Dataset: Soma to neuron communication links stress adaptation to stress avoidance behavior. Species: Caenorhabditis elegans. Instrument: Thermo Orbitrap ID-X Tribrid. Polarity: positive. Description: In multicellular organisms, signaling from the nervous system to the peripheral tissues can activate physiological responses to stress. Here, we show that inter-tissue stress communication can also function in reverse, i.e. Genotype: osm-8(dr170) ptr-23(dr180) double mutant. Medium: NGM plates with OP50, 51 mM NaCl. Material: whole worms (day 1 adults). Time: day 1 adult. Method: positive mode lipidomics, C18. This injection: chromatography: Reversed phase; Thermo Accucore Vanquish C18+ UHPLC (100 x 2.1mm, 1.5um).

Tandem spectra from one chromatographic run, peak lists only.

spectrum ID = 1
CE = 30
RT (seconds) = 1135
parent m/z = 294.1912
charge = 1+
Peak: 68.2696 / 100
Peak: 73.0750 / 86
Peak: 78.0076 / 81
Peak: 93.9375 / 85
Peak: 107.7808 / 91
Peak: 253.5779 / 90

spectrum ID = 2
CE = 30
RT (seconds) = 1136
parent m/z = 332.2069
Peak: 88.1120 / 100
Peak: 120.1271 / 42
Peak: 126.7430 / 43
Peak: 134.7421 / 45
Peak: 226.7406 / 50

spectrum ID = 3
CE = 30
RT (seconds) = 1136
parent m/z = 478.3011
Peak: 88.1119 / 100

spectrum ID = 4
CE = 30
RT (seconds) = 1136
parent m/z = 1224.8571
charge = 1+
Peak: 128.0403 / 100
Peak: 155.0878 / 79
Peak: 180.0065 / 79
Peak: 197.8035 / 83
Peak: 198.1126 / 82
Peak: 203.8843 / 81
Peak: 221.1979 / 80
Peak: 258.2785 / 79
Peak: 284.8726 / 85
Peak: 312.2939 / 86
Peak: 344.2314 / 79
Peak: 360.7851 / 82
Peak: 377.4016 / 92
Peak: 433.3038 / 80
Peak: 480.4899 / 89
Peak: 490.5200 / 94
Peak: 579.6660 / 85
Peak: 590.9846 / 79
Peak: 619.6311 / 87
Peak: 646.0637 / 92
Peak: 699.0518 / 94
Peak: 707.1979 / 84
Peak: 750.1999 / 79
Peak: 815.9220 / 79
Peak: 866.7463 / 89
Peak: 873.4155 / 94
Peak: 900.0618 / 97
Peak: 930.5295 / 82
Peak: 1010.7040 / 81
Peak: 1018.1814 / 84
Peak: 1036.2784 / 92
Peak: 1049.2218 / 84
Peak: 1110.1692 / 96
Peak: 1129.2297 / 88
Peak: 1160.5945 / 85
Peak: 1198.5673 / 100

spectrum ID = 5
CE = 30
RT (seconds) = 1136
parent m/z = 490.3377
Peak: 74.0963 / 24
Peak: 88.1118 / 100
Peak: 102.1276 / 21
Peak: 281.2657 / 17

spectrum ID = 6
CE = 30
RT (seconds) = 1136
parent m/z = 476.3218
Peak: 88.1119 / 100
Peak: 102.1278 / 49
Peak: 181.1226 / 40
Peak: 197.1009 / 35
Peak: 268.0169 / 35
Peak: 354.1303 / 36

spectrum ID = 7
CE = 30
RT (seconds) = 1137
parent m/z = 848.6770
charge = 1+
Peak: 95.0852 / 68
Peak: 100.8655 / 55
Peak: 109.1010 / 62
Peak: 184.0746 / 100
Peak: 659.7102 / 52

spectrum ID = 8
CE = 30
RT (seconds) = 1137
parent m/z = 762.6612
Peak: 113.0599 / 65
Peak: 184.0738 / 100
Peak: 254.1021 / 58
Peak: 526.2913 / 64

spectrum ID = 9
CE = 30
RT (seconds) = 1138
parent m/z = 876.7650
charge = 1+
Peak: 184.0736 / 100
Peak: 185.0785 / 33
Peak: 240.2373 / 34
Peak: 259.9642 / 26
Peak: 561.4896 / 42
Peak: 573.4887 / 53
Peak: 587.5072 / 47
Peak: 806.0234 / 32

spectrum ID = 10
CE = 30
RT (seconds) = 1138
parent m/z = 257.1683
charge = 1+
Peak: 81.9224 / 17
Peak: 200.9396 / 18
Peak: 247.1265 / 16
Peak: 257.1675 / 100

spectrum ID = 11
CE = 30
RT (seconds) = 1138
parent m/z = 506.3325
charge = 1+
Peak: 88.1118 / 100
Peak: 161.9079 / 16
Peak: 179.8335 / 13
Peak: 183.7915 / 13

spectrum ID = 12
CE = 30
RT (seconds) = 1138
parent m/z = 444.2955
Peak: 59.0602 / 25
Peak: 66.1076 / 24
Peak: 66.1963 / 20
Peak: 83.8231 / 23
Peak: 87.7100 / 22
Peak: 88.1120 / 100
Peak: 102.1281 / 40
Peak: 228.2992 / 22

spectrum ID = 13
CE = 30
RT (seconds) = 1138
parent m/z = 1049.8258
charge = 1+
Peak: 115.0248 / 100
Peak: 454.1620 / 94
Peak: 817.9640 / 91

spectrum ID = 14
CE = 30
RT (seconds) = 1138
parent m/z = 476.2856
Peak: 74.0964 / 43
Peak: 88.1122 / 100
Peak: 271.0291 / 37
Peak: 427.7202 / 37
Peak: 436.2702 / 33

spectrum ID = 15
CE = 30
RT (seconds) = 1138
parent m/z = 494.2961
Peak: 85.7256 / 42
Peak: 87.3473 / 45
Peak: 88.1123 / 100
Peak: 102.1275 / 91
Peak: 109.5356 / 44
Peak: 132.7659 / 44
Peak: 138.1358 / 46
Peak: 200.5338 / 51

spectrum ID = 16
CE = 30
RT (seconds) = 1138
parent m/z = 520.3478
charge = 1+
Peak: 71.9916 / 33
Peak: 80.0533 / 33
Peak: 88.1119 / 100
Peak: 102.1277 / 53
Peak: 113.9490 / 35
Peak: 293.2593 / 37
Peak: 298.0206 / 39
Peak: 324.0841 / 32

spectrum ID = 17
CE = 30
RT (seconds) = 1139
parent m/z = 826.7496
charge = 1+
Peak: 178.2263 / 51
Peak: 184.0737 / 100
Peak: 410.7248 / 51

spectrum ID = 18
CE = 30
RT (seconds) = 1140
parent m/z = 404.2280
Peak: 59.0603 / 34
Peak: 88.1119 / 100
Peak: 102.1280 / 21
Peak: 227.0923 / 17

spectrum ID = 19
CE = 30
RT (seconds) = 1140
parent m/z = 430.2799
Peak: 59.0912 / 19
Peak: 88.1117 / 100
Peak: 321.7421 / 20
Peak: 348.3605 / 22

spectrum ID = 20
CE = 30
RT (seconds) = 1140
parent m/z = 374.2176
Peak: 74.0962 / 32
Peak: 88.1121 / 100
Peak: 98.1256 / 21
Peak: 105.0195 / 23

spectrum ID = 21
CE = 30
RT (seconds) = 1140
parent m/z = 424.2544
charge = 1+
Peak: 59.0714 / 40
Peak: 88.1121 / 76
Peak: 89.0596 / 100
Peak: 133.0858 / 94
Peak: 188.8275 / 39
Peak: 239.1499 / 63
Peak: 301.7937 / 39

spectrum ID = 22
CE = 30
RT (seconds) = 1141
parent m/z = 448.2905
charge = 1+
Peak: 55.9556 / 10
Peak: 88.1119 / 100
Peak: 102.1267 / 10
Peak: 337.1313 / 12

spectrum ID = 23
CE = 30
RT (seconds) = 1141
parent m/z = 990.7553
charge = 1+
Peak: 116.6665 / 92
Peak: 119.2266 / 100
Peak: 909.2646 / 90

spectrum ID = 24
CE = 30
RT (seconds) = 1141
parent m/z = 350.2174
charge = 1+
Peak: 111.3857 / 82
Peak: 121.7715 / 80
Peak: 136.4906 / 86
Peak: 219.1261 / 100
Peak: 329.7975 / 87

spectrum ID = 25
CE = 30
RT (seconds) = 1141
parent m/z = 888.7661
Peak: 95.0854 / 93
Peak: 97.1012 / 100
Peak: 135.1166 / 90
Peak: 184.0734 / 94
Peak: 347.9237 / 84

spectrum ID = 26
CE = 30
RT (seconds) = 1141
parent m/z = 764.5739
Peak: 102.1275 / 100
Peak: 105.8333 / 4
Peak: 133.4451 / 5

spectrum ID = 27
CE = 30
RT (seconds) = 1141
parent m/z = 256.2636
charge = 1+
Peak: 90.7873 / 10
Peak: 97.9794 / 11
Peak: 256.2637 / 100

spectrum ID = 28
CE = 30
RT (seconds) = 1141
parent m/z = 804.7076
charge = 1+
Peak: 88.1118 / 100
Peak: 89.0597 / 24
Peak: 173.0718 / 24
Peak: 184.0739 / 68

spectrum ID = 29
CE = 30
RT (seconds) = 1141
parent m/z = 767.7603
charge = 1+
Peak: 88.1120 / 100
Peak: 102.1286 / 15
Peak: 184.0730 / 18
Peak: 260.1157 / 12
Peak: 516.2860 / 18
Peak: 762.1019 / 14

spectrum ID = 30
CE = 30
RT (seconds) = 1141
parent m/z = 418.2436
Peak: 74.0964 / 36
Peak: 88.1121 / 100
Peak: 102.1276 / 27
Peak: 104.8703 / 26
Peak: 404.3548 / 31
